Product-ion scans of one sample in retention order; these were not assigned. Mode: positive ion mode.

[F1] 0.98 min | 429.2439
strong (>30%): 197.092 211.108 225.090 316.159 370.195 429.245
medium (5-30%): 120.082 127.084 144.104 152.082 169.099 185.163 196.107 207.078 215.141 243.100 281.123 298.156 299.138 317.175 356.176 412.220

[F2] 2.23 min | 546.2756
strong (>30%): 217.082 245.076
medium (5-30%): 143.120 181.061 185.053 185.165 200.074 213.161 215.149 246.080 253.116 326.137 344.147 345.144 451.214 462.041 479.195
weak (<5%): 199.106 214.161 299.003 333.087 446.146

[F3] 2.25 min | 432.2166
strong (>30%): 110.070 169.096 215.138 221.107 267.107
medium (5-30%): 111.076 141.103 162.105 169.132 185.093 185.166 187.107 190.098 200.100 235.121 298.144 302.124 325.162 334.188 338.149 366.136 407.201

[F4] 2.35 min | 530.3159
strong (>30%): 213.163 217.118
medium (5-30%): 136.074 141.101 157.129 169.097 171.114 185.163 187.107 193.094 199.105 201.123 203.101 213.089 218.113 227.117 228.136 229.152 244.163 266.158 412.256 514.285

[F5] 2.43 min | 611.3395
strong (>30%): 245.111 342.167
medium (5-30%): 130.102 136.080 138.056 141.099 166.060 169.096 187.106 197.126 199.143 240.098 243.130 245.187 246.115 251.147 343.165 379.194 400.105 425.234 481.189 524.202

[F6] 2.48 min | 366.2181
strong (>30%): 110.067 120.079 129.103 183.151 211.141 239.112 316.187
medium (5-30%): 102.054 115.085 136.074 147.073 167.094 173.127 184.152 195.076 201.121 217.137 219.135 252.169 253.107 293.218 311.243

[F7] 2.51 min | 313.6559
strong (>30%): 110.072
medium (5-30%): 93.043 95.062 105.034 119.079 120.057 120.079 127.093 144.079 152.082 170.058 180.079 197.105 209.141 219.067 220.127 225.097 226.103 230.072 267.127 308.156 311.147

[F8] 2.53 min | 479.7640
strong (>30%): 229.155 235.083 252.110 295.176 391.183 408.208
medium (5-30%): 110.070 157.107 195.112 207.087 224.114 226.117 253.133 277.140 279.150 322.174 323.173 343.183 351.694 365.690 366.189 419.213

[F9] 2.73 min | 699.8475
strong (>30%): 229.155 699.847
medium (5-30%): 129.102 215.137 230.157 357.247 634.298 640.265
weak (<5%): 102.055

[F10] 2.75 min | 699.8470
strong (>30%): 129.102 229.154 699.846
medium (5-30%): 84.083 110.068 130.106 155.090 171.077 189.087 203.068 217.116 227.108 230.156 231.164 247.104 253.093 357.252 389.171 438.170 455.188 612.265 668.350

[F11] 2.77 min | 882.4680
strong (>30%): 444.245 882.466
medium (5-30%): 169.095 185.092 226.121 260.161 283.140 298.177 340.163 394.209 422.202 439.231 445.246 558.287 726.383 736.400
weak (<5%): 186.126 212.104 254.148 423.210 440.237 623.314

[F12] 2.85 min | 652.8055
strong (>30%): 129.102 213.087 226.120 244.129 544.209 652.805
medium (5-30%): 130.084 147.112 184.110 209.093 258.145 259.150 276.155 314.167 332.127 344.128 373.171 389.241 415.168 516.216 518.283 545.213

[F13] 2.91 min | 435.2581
strong (>30%): 86.098 110.072 120.079 185.166 199.107 204.136 215.138 227.102 318.175 329.183 340.187 431.260
medium (5-30%): 129.102 136.071 159.092 188.067 197.129 200.108 283.138 301.151 319.173 414.242

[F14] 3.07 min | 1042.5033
strong (>30%): 482.298 828.374 829.376 1042.503
medium (5-30%): 169.097 215.138 268.167 355.201 454.231 483.302 543.208 561.214 562.222 729.304 800.380 810.365 830.381
weak (<5%): 533.220 811.370

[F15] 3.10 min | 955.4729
strong (>30%): 741.342 742.347
medium (5-30%): 169.095 215.139 240.171 268.165 456.168 474.184 475.187 482.299 483.302 612.296 642.274 713.347 723.331 743.346 955.475
weak (<5%): 454.225 555.274 624.270

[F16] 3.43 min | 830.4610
strong (>30%): 300.157 328.185 399.223 512.306 830.461
medium (5-30%): 185.163 202.081 213.159 301.155 319.162 329.189 371.230 400.229 413.243 414.200 414.236 415.217 484.310 581.327 626.352 713.385 813.436

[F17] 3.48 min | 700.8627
strong (>30%): 229.155
medium (5-30%): 136.074 183.151 185.090 211.145 230.157 249.160 277.155 282.183 316.185 361.117 374.211
weak (<5%): 396.221

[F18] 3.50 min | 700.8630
strong (>30%): 229.154
medium (5-30%): 136.075 183.147 211.144 215.139 230.158 249.160 277.154 282.185 299.209 316.186 396.223 399.117
weak (<5%): 137.074 227.101 235.106 301.153 312.135 366.101 582.225

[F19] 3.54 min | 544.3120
strong (>30%): 215.138 229.153 263.138 264.143 360.192 361.196
medium (5-30%): 110.072 136.076 157.096 181.101 187.087 187.105 211.145 216.094 217.141 226.120 227.119 227.177 231.115 245.130 283.137 300.189

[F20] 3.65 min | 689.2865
strong (>30%): 343.165 344.174 565.303 591.321 689.286
medium (5-30%): 136.074 185.168 201.116 213.159 229.124 229.155 345.180 440.216 466.235 468.249 469.261 470.255 564.199 566.303 589.295 592.314 622.032

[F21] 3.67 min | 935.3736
strong (>30%): 159.090 254.113 272.125 274.104 275.104 292.127 387.151 630.250
medium (5-30%): 160.094 201.084 226.116 270.106 341.142 369.141 388.152 513.196 545.234 573.226 574.225 631.250 632.263 689.286

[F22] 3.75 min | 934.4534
strong (>30%): 316.149 419.124 488.202 601.230 619.245 704.331 714.314 732.321 733.320 845.404 934.453
medium (5-30%): 241.190 258.142 304.097 362.098 532.211 544.211 602.224 620.247 686.318 734.325 846.405

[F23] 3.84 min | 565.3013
strong (>30%): 343.165 344.170 565.304
medium (5-30%): 110.072 116.068 120.081 136.073 159.092 171.115 214.164 215.135 270.133 272.149 293.189 306.107 345.175 385.046 394.189 441.229 468.246 476.252 563.343

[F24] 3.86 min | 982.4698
strong (>30%): 227.102 356.144 473.223 797.404
medium (5-30%): 199.108 228.107 229.117 247.127 261.125 298.141 357.152 387.187 455.215 474.229 500.268 536.248 666.308 684.328 694.316 759.351 798.403 799.413

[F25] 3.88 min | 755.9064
strong (>30%): 376.153 475.220 560.305 713.370 755.908
medium (5-30%): 136.077 187.103 197.126 203.108 233.133 255.143 261.120 333.066 357.188 377.153 438.206 461.239 476.218 489.233 588.305 622.026 714.384

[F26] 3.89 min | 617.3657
strong (>30%): 217.134 245.131 263.138 540.003
medium (5-30%): 130.084 181.107 185.090 213.125 229.157 233.093 233.165 261.095 274.113 287.952 329.961 335.145 340.130 341.152 358.137 363.141 476.002 477.989

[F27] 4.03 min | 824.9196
strong (>30%): 203.102
medium (5-30%): 185.097 203.066 204.105 228.143 236.100 244.131 254.115 316.182 601.784 645.322 658.325 658.831 668.337 724.387
weak (<5%): 173.101 229.152 335.139 369.222 472.264 602.277 610.791

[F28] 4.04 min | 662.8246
strong (>30%): 203.103
medium (5-30%): 120.079 125.073 180.100 183.148 204.107 212.103 228.139 236.103 254.119 285.114 288.157 295.138 313.145 315.949 342.155 357.218 372.151 385.201 453.155 498.284 625.261

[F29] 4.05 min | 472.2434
strong (>30%): 180.102
medium (5-30%): 168.065 181.104 183.102 303.171 347.159

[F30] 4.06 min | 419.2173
strong (>30%): 180.102
medium (5-30%): 171.113 181.108 185.132 276.127 295.144 299.137 309.184 349.214 367.234 385.237 403.242
weak (<5%): 159.113 167.028 209.126 223.146 249.133 321.227 386.242

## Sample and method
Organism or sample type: Mus musculus
Mass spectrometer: impact
Sample: material: caecum tissue; extract: methanol-water (1:1); method: C18 RP-UHPLC, Bruker Maxis Impact, positive ESI; health: healthy
Data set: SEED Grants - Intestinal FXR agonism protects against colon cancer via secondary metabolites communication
